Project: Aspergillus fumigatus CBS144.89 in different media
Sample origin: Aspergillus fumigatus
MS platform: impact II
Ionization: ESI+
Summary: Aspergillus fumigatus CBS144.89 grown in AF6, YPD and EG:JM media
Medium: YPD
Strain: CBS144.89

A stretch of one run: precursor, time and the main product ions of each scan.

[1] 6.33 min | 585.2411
130.0445 130
148.0546 159
198.1441 999
199.1479 126
213.0465 123
226.1394 104
229.1497 70
243.1308 49
263.1364 55
279.1677 52
296.0858 122
309.0846 72
309.1786 196
314.0965 601
315.0988 79
329.2066 71
339.1666 54
342.0915 241
357.1993 78
359.1772 67
360.1031 174
371.2151 58
394.1761 93
412.1853 137
582.2822 110
582.3136 90
583.2828 66
583.3132 57

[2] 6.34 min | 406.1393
179.0779 952
185.0540 450
193.0931 770
197.1234 331
212.1225 354
214.1777 438
215.1140 514
222.1072 406
228.0972 350
233.1255 339
234.1430 330
246.1004 999
247.1037 622
247.1405 370
249.1193 722
261.1553 447
275.1352 467
287.1027 370
288.1107 672
289.1153 410
289.1513 379
300.1115 335
332.1375 769
346.1249 418
360.1332 614
388.1263 769
404.2158 446
406.1391 875

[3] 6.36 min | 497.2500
164.0653 256
166.0812 570
184.0918 462
188.1022 185
200.0869 295
202.1031 169
234.1089 471
249.1199 680
255.1105 159
259.1047 171
281.1256 192
291.1312 158
292.1152 241
311.1368 276
327.1319 759
335.1949 999
336.1985 190
345.1429 865
346.1452 235
357.1438 304
359.1943 229
375.1544 790
393.1648 748
401.2062 180
461.2281 619
462.2296 286
479.2391 740
480.2431 231

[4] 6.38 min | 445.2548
186.0861 81
200.1026 58
234.1424 102
237.0622 100
240.1332 66
250.1050 55
253.1518 64
261.0625 90
263.0793 71
281.0898 187
283.1980 92
291.0735 229
297.1416 70
299.1002 125
300.1567 65
309.0847 999
310.0880 212
323.0999 67
327.0958 144
350.1366 230
351.1405 68
359.1794 111
364.1530 128
378.1414 55
380.1590 110
398.1707 55
426.1657 180
442.1882 81

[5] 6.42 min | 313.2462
154.1536 619
155.1569 68
200.1600 999
201.1635 137
212.1391 55

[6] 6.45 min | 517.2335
154.1169 55
155.1202 23
171.1449 104
172.1473 44
204.0823 38
231.0941 18
244.0923 16
255.1089 30
261.1214 54
263.1357 16
267.1297 16
268.1289 17
270.1320 16
271.1625 15
275.1726 16
303.1519 46
309.0851 29
323.1565 15
324.2343 16
326.2485 23
327.0948 19
369.1798 17
408.1770 16
412.1877 28
514.2225 36
515.2259 15
515.2868 15
517.2342 999

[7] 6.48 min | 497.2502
160.0551 106
166.0813 229
184.0918 500
188.1019 170
200.0876 247
234.1091 307
244.0937 170
249.1204 324
267.1300 102
270.1310 102
281.1260 207
292.1162 253
293.1473 106
319.1268 141
327.1321 999
328.1347 196
329.1464 122
335.1946 431
345.1432 608
346.1472 113
359.1943 210
375.1540 369
393.1648 381
401.2063 159
461.2276 645
462.2305 162
479.2398 486
480.2412 103

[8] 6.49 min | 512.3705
154.1174 404
155.1205 51
171.1440 999
172.1474 133
261.1214 59
305.2198 69
306.2049 36
308.2202 39
323.2314 198
324.2140 37
325.2466 193
326.2503 38
341.2423 99
342.2459 35
387.1656 41
510.2603 42

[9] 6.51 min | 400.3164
174.1440 122
183.1439 124
185.1598 889
188.1392 390
188.1599 999
189.1637 133
194.1129 126
199.1756 241
201.0607 251
204.1325 136
210.0858 134
221.1232 152
223.1400 200
228.1346 410
234.1455 500
235.1485 120
241.1871 335
250.1416 128
251.0998 168
280.1177 133
287.2296 206
293.1452 214
309.0849 238
323.1375 153
327.0949 223
339.1323 259
349.1159 125
371.1588 167

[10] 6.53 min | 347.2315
120.0757 42
132.0751 40
154.1535 30
188.1387 673
189.1422 81
234.1451 999
235.1482 167

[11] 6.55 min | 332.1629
166.8963 53
188.1388 59
216.0616 32
224.1230 38
232.1084 999
233.1118 232
234.1452 79
272.1264 42
332.1624 329

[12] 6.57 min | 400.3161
154.1545 131
179.0786 105
185.1605 236
188.1382 432
188.1604 103
197.1239 524
198.0871 139
208.0928 99
211.1395 118
212.1243 102
225.1181 126
228.0970 131
234.1452 591
235.1474 155
243.1306 538
244.0923 166
246.1096 103
248.1039 557
249.1076 528
256.1287 138
263.0768 115
293.1479 286
339.1690 147
355.1613 115
396.1570 319
397.1615 999
397.1903 420
398.1654 156
